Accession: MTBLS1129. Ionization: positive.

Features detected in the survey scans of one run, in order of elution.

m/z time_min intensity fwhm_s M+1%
373.001 2.34 5.1e3 2 -
412.207 2.34 3.7e3 1 -
341.012 2.34 3.6e3 2 -
91.054 2.34 3.6e3 2 -
411.955 2.34 3.6e3 2 -
435.237 2.34 3.2e3 6 -
622.328 2.34 1.6e4 2 -
261.143 2.34 1.1e4 2 -
796.294 2.34 1.0e4 2 36
498.065 2.34 8.8e3 3 -
389.204 2.34 7.4e3 2 -
497.865 2.34 7.0e3 2 -
498.265 2.34 6.5e3 2 -
443.244 2.34 5.7e3 2 -
622.828 2.34 5.7e3 2 -
442.991 2.34 4.6e3 3 51
631.565 2.34 3.5e3 2 -
505.655 2.34 3.3e3 2 -
590.316 2.35 1.1e4 3 -
416.251 2.35 9.6e3 2 47
549.274 2.35 5.7e3 3 -
366.184 2.35 1.1e4 2 59
376.172 2.35 4.7e3 3 -
472.458 2.35 3.8e3 3 -
654.341 2.35 3.3e3 2 -
590.060 2.36 6.0e3 2 -
708.362 2.36 5.1e3 2 -
231.907 2.36 4.2e3 2 -
566.892 2.36 3.8e3 3 -
639.833 2.36 3.5e3 3 94
279.092 2.37 6.7e3 9 -
422.144 2.37 3.9e3 2 -
456.517 2.37 3.9e3 2 62
531.183 2.37 3.7e3 2 51
242.088 2.37 3.7e3 2 -
405.603 2.37 7.6e3 2 -
367.654 2.37 7.5e3 2 35
378.639 2.37 7.2e3 2 41
456.769 2.37 4.3e3 2 36
297.168 2.37 3.4e3 2 37
441.331 2.38 9.7e3 2 29
221.169 2.38 8.8e3 2 -
493.768 2.38 3.9e3 2 54
475.256 2.38 1.5e4 3 53
475.501 2.38 1.4e4 3 -
633.334 2.38 9.5e3 2 98
484.742 2.38 5.5e3 2 55
658.836 2.38 5.3e3 3 65
484.992 2.38 4.5e3 2 -
494.018 2.38 4.0e3 3 -
475.999 2.38 3.5e3 2 -
147.034 2.38 3.2e3 2 -
475.506 2.39 1.3e4 3 -
263.101 2.39 4.5e3 3 -
332.183 2.39 4.3e3 4 -
682.040 2.39 4.1e3 2 109
114.091 2.39 4.0e3 2 -
235.106 2.39 3.5e3 2 -
534.292 2.39 7.7e3 2 -
400.972 2.39 6.3e3 2 41
532.529 2.39 4.7e3 2 60
532.776 2.39 4.7e3 3 -
169.045 2.39 4.2e3 64 -
682.261 2.39 3.6e3 2 -
534.961 2.39 3.4e3 2 -
257.979 2.40 5.4e3 5 -
692.047 2.40 4.6e3 2 114
443.486 2.40 3.9e3 3 -
245.093 2.40 3.7e3 2 -
590.983 2.40 3.6e3 2 68
448.249 2.40 1.1e4 2 43
459.242 2.40 9.2e3 2 46
456.236 2.40 8.1e3 2 48
304.493 2.40 6.4e3 2 51
873.517 2.40 5.5e3 2 54
509.605 2.40 4.7e3 2 -
310.199 2.40 4.1e3 2 67
590.050 2.41 4.5e3 2 91
561.295 2.41 3.3e3 3 -
139.018 2.41 9.4e3 231 -
590.306 2.41 7.3e3 2 -
561.284 2.41 4.5e3 3 61
472.924 2.41 4.2e3 2 107
442.748 2.42 1.1e4 2 64
390.187 2.42 8.8e3 2 -
473.271 2.42 4.0e3 3 -
718.305 2.43 1.5e4 2 33
378.631 2.43 1.4e4 2 35
362.191 2.43 1.1e4 2 -
547.620 2.43 4.9e3 2 -
218.974 2.43 4.6e3 8 -
293.699 2.43 4.1e3 2 -
558.292 2.43 3.5e3 3 -
462.232 2.43 5.6e3 2 -
283.175 2.44 1.9e4 2 -
667.079 2.44 9.8e3 2 -
533.866 2.44 9.6e3 2 -
533.665 2.44 7.8e3 2 -
534.066 2.44 7.3e3 2 -
475.915 2.44 5.6e3 2 85
534.266 2.44 4.4e3 2 29
307.094 2.44 3.7e3 2 -
667.577 2.44 3.4e3 2 -
666.833 2.44 5.3e3 2 124
227.584 2.44 5.1e3 2 -
236.999 2.44 4.6e3 10 -
362.635 2.44 4.4e3 2 -
321.131 2.44 3.8e3 2 -
155.153 2.45 5.5e3 2 -
686.323 2.45 4.6e3 3 -
504.935 2.45 4.3e3 3 -
385.641 2.45 5.1e3 3 44
231.907 2.45 5.0e3 5 -
361.675 2.45 4.3e3 3 -
316.213 2.46 4.8e3 2 -
279.684 2.46 3.7e3 3 -
255.945 2.46 1.2e4 8 -
449.261 2.46 1.0e4 2 46
418.197 2.46 7.7e3 2 48
622.312 2.46 4.7e3 3 65
547.950 2.47 8.1e3 3 98
492.172 2.47 5.0e3 2 29
437.730 2.47 4.4e3 3 -
295.163 2.47 4.2e3 2 -
470.721 2.48 7.2e3 2 -
471.232 2.48 6.2e3 2 -
491.756 2.48 5.5e3 2 -
469.774 2.48 4.2e3 2 62
301.118 2.48 7.0e3 4 -
458.582 2.48 5.5e3 2 -
118.122 2.48 5.4e3 13 -
506.572 2.48 3.9e3 1 -
409.170 2.48 3.7e3 2 -
424.898 2.49 7.8e3 2 59
333.877 2.49 7.1e3 2 54
534.744 2.49 5.7e3 2 -
500.311 2.49 3.9e3 2 54
384.772 2.49 1.0e4 2 50
197.172 2.49 1.0e4 128 -
520.243 2.49 9.1e3 3 88
760.882 2.50 7.5e3 3 80
268.660 2.50 7.4e3 3 -
174.021 2.50 5.7e3 1 -
382.157 2.50 5.4e3 3 -
505.261 2.50 5.2e3 2 68
779.853 2.50 3.9e3 3 87
177.137 2.50 3.3e3 2 -
520.238 2.50 1.1e4 2 73
382.162 2.50 4.8e3 3 -
438.914 2.51 3.6e3 2 -
239.966 2.51 6.5e3 42 22
344.178 2.51 6.4e3 2 -
188.919 2.52 1.5e4 2 -
318.879 2.52 1.5e4 2 -
273.955 2.52 1.2e4 25 -
429.255 2.52 1.0e4 2 -
151.035 2.52 9.6e3 130 -
120.080 2.52 7.4e3 3 -
88.024 2.52 5.0e3 2 -
540.778 2.52 6.2e3 2 -
585.371 2.52 6.2e3 2 -
540.528 2.52 5.1e3 2 89
432.823 2.52 4.3e3 2 -
218.974 2.52 4.3e3 4 -
129.979 2.52 4.2e3 86 -
432.623 2.52 3.9e3 2 -
255.945 2.53 1.3e4 3 -
556.237 2.53 9.5e3 1 -
545.246 2.53 4.5e3 2 58
369.156 2.53 3.6e3 2 -
534.254 2.53 1.5e4 2 55
523.232 2.53 1.1e4 2 82
392.674 2.53 9.9e3 2 41
765.368 2.53 9.3e3 2 79
392.926 2.53 8.3e3 2 -
616.310 2.53 4.5e3 2 -
616.515 2.53 4.4e3 2 -
295.127 2.54 8.6e3 2 -
298.041 2.54 5.4e3 24 -
89.507 2.54 3.2e3 159 -
588.777 2.55 6.6e3 2 48
588.525 2.55 5.7e3 2 -
130.158 2.55 4.7e3 7 -
560.588 2.55 4.1e3 2 -
416.217 2.55 4.0e3 2 63
820.903 2.55 3.5e3 2 -
784.695 2.55 3.2e3 2 -
327.200 2.56 2.5e4 2 14
344.227 2.56 1.7e4 2 16
365.157 2.56 5.1e3 2 -
366.165 2.56 3.3e3 2 -
396.176 2.56 1.3e4 2 -
637.308 2.56 4.9e3 2 91
653.325 2.57 1.2e4 2 34
346.138 2.57 6.3e3 3 32
644.632 2.57 3.6e3 2 110
532.654 2.57 4.7e3 2 99
255.942 2.58 1.2e4 2 -
307.073 2.58 4.1e3 2 -
547.639 2.58 3.5e3 2 53
480.620 2.58 3.4e3 1 77
358.197 2.58 1.5e4 2 -
526.044 2.58 5.7e3 2 66
526.293 2.58 5.3e3 2 -
147.035 2.58 3.9e3 16 -
578.797 2.58 3.3e3 3 -
472.288 2.59 1.0e4 2 47
527.288 2.59 6.3e3 2 -
527.041 2.59 6.0e3 2 68
660.919 2.60 9.8e3 3 -
661.067 2.60 5.7e3 3 -
627.830 2.60 4.4e3 2 93
295.164 2.60 3.9e3 2 -
452.730 2.60 1.4e4 3 46
660.776 2.60 1.3e4 2 -
660.628 2.60 9.4e3 2 -
710.512 2.60 7.6e3 3 -
679.212 2.60 6.6e3 3 -
621.195 2.60 6.5e3 3 77
678.925 2.60 6.5e3 2 -
993.502 2.60 6.3e3 2 -
679.355 2.60 5.7e3 3 -
578.303 2.60 5.3e3 2 -
578.430 2.60 5.2e3 2 -
627.999 2.60 5.1e3 2 -
578.179 2.60 4.8e3 2 -
791.915 2.60 4.7e3 2 102
661.202 2.60 4.6e3 2 -
834.412 2.60 4.2e3 2 85
314.806 2.60 4.1e3 3 -
993.901 2.60 4.1e3 2 -
770.401 2.60 3.8e3 2 53
828.090 2.61 2.2e4 2 -
710.221 2.61 2.2e4 2 -
709.794 2.61 2.1e4 2 10
828.423 2.61 1.4e4 2 -
710.362 2.61 1.4e4 3 -
827.919 2.61 1.4e4 2 139
770.734 2.61 1.2e4 2 -
621.318 2.61 9.0e3 3 -
709.652 2.61 8.6e3 2 42
770.568 2.61 8.6e3 2 121
621.447 2.61 7.9e3 3 -
771.068 2.61 7.2e3 2 -
679.067 2.61 7.2e3 2 -
621.574 2.61 6.2e3 2 -
792.076 2.61 6.2e3 2 77
792.239 2.61 5.7e3 3 -
460.837 2.61 5.5e3 2 68
993.702 2.61 5.4e3 2 -
828.753 2.61 5.1e3 3 -
993.305 2.61 4.3e3 2 -
661.344 2.61 4.2e3 2 -
594.308 2.61 4.0e3 2 -
671.063 2.61 3.7e3 2 -
679.497 2.61 3.6e3 2 -
715.356 2.61 3.5e3 2 -
670.929 2.61 3.3e3 3 -
448.188 2.61 2.3e4 2 63
710.504 2.61 7.2e3 2 -
671.781 2.61 6.9e3 2 65
827.755 2.61 5.4e3 3 -
399.524 2.61 4.1e3 2 -
663.789 2.61 4.1e3 2 -
442.863 2.61 3.7e3 1 -
745.418 2.62 9.3e3 2 32
139.985 2.62 4.3e3 3 -
373.215 2.62 5.2e3 2 36
448.724 2.62 3.7e3 3 -
409.212 2.62 3.4e3 2 -
442.590 2.63 6.2e3 2 -
456.646 2.63 5.4e3 2 -
574.495 2.63 4.4e3 2 -
457.049 2.63 4.0e3 2 -
218.977 2.63 3.8e3 3 -
574.297 2.63 3.4e3 2 -
574.695 2.63 3.4e3 2 -
498.779 2.63 3.3e3 2 -
285.203 2.63 6.5e3 2 -
456.846 2.63 5.8e3 2 -
570.806 2.63 3.6e3 2 -
477.245 2.63 3.4e3 2 61
343.235 2.63 3.3e3 1 -
320.123 2.64 1.1e4 2 -
118.064 2.64 5.5e3 4 -
733.849 2.64 5.1e3 2 75
502.215 2.64 3.9e3 1 74
450.598 2.64 3.3e3 2 89
350.112 2.65 8.7e3 2 32
190.090 2.65 5.5e3 2 -
494.775 2.65 5.4e3 3 -
257.979 2.65 5.1e3 8 -
508.757 2.65 4.4e3 2 -
366.902 2.65 7.7e3 2 62
391.950 2.65 5.6e3 2 -
392.195 2.65 5.2e3 3 -
360.212 2.65 4.7e3 2 -
446.202 2.65 3.4e3 2 -
371.224 2.66 1.4e4 3 -
593.905 2.66 8.5e3 2 -
593.708 2.66 5.6e3 2 -
458.255 2.66 5.5e3 3 53
236.070 2.66 3.9e3 4 -
362.241 2.66 3.8e3 2 -
522.261 2.66 3.4e3 2 67
371.228 2.67 1.3e4 3 -
594.112 2.67 7.9e3 2 -
594.309 2.67 6.7e3 2 -
118.123 2.67 5.1e3 3 -
177.138 2.67 3.9e3 5 -
409.181 2.67 3.8e3 2 40
742.129 2.67 3.6e3 2 -
638.306 2.67 3.2e3 2 110
667.094 2.67 5.3e3 2 50
667.345 2.67 3.7e3 2 -
699.354 2.68 9.7e3 2 -
699.606 2.68 6.9e3 2 -
414.741 2.68 4.1e3 3 64
272.186 2.69 1.5e4 2 -
543.616 2.69 1.4e4 2 81
605.310 2.69 9.3e3 3 60
627.291 2.69 6.8e3 3 54
577.350 2.69 6.4e3 2 59
336.194 2.69 4.0e3 2 -
377.147 2.69 3.8e3 2 -
417.450 2.69 3.6e3 2 -
374.227 2.69 3.4e3 2 -
417.703 2.69 3.2e3 2 -
617.361 2.69 2.4e4 2 25
450.251 2.69 1.6e4 3 54
450.502 2.69 1.6e4 3 -
147.091 2.69 1.2e4 4 13
215.125 2.69 7.9e3 3 -
599.999 2.69 6.6e3 3 95
600.325 2.69 6.1e3 3 57
328.158 2.69 5.8e3 2 53
231.907 2.69 5.2e3 8 -
616.297 2.69 3.5e3 2 81
236.073 2.69 3.5e3 9 -
683.018 2.69 3.4e3 2 105
948.961 2.70 1.3e4 2 -
506.626 2.70 9.2e3 2 90
787.375 2.70 8.5e3 2 49
830.402 2.70 5.9e3 3 -
630.100 2.70 4.8e3 2 -
787.119 2.70 4.8e3 2 152
830.198 2.70 4.3e3 3 -
629.899 2.70 4.2e3 1 -
948.460 2.71 2.6e4 2 12
759.373 2.71 2.5e4 2 -
948.208 2.71 2.2e4 3 98
758.572 2.71 1.9e4 2 76
766.560 2.71 1.3e4 2 -
766.762 2.71 1.1e4 2 -
766.360 2.71 1.1e4 2 25
947.966 2.71 9.5e3 2 -
766.961 2.71 6.7e3 2 -
830.596 2.71 5.9e3 2 -
793.384 2.71 5.7e3 3 -
957.948 2.71 5.5e3 2 -
330.202 2.71 5.2e3 2 -
393.757 2.71 5.2e3 2 -
236.999 2.71 4.7e3 8 -
766.160 2.71 4.7e3 2 -
957.697 2.71 4.4e3 2 115
767.162 2.71 4.4e3 2 -
793.184 2.71 4.2e3 2 -
793.582 2.71 4.1e3 2 -
638.966 2.71 3.4e3 2 -
662.309 2.72 4.5e3 3 76
346.196 2.72 4.4e3 3 -
583.895 2.72 3.8e3 2 -
651.315 2.72 3.7e3 3 70
640.326 2.72 1.4e4 3 69
749.369 2.72 1.3e4 2 51
486.591 2.72 5.5e3 3 -
583.700 2.72 4.9e3 2 -
486.418 2.72 3.8e3 2 112
583.503 2.72 3.6e3 2 -
516.307 2.73 1.4e4 2 60
749.379 2.73 9.9e3 3 67
749.117 2.73 7.7e3 3 124
495.277 2.73 4.9e3 3 50
578.803 2.73 4.6e3 2 72
511.507 2.73 4.2e3 2 52
736.165 2.73 4.1e3 2 -
457.785 2.73 3.9e3 2 60
525.249 2.73 3.5e3 1 -
491.932 2.73 1.2e4 3 80
506.270 2.73 9.0e3 3 53
517.261 2.73 7.4e3 3 59
403.210 2.73 4.8e3 2 -
737.391 2.73 4.6e3 2 79
126.990 2.73 4.3e3 14 -
622.800 2.73 4.3e3 2 69
167.549 2.74 5.1e3 106 -
218.974 2.74 4.3e3 24 -
478.237 2.74 1.4e4 2 52
478.488 2.74 1.3e4 2 -
413.883 2.74 8.9e3 2 67
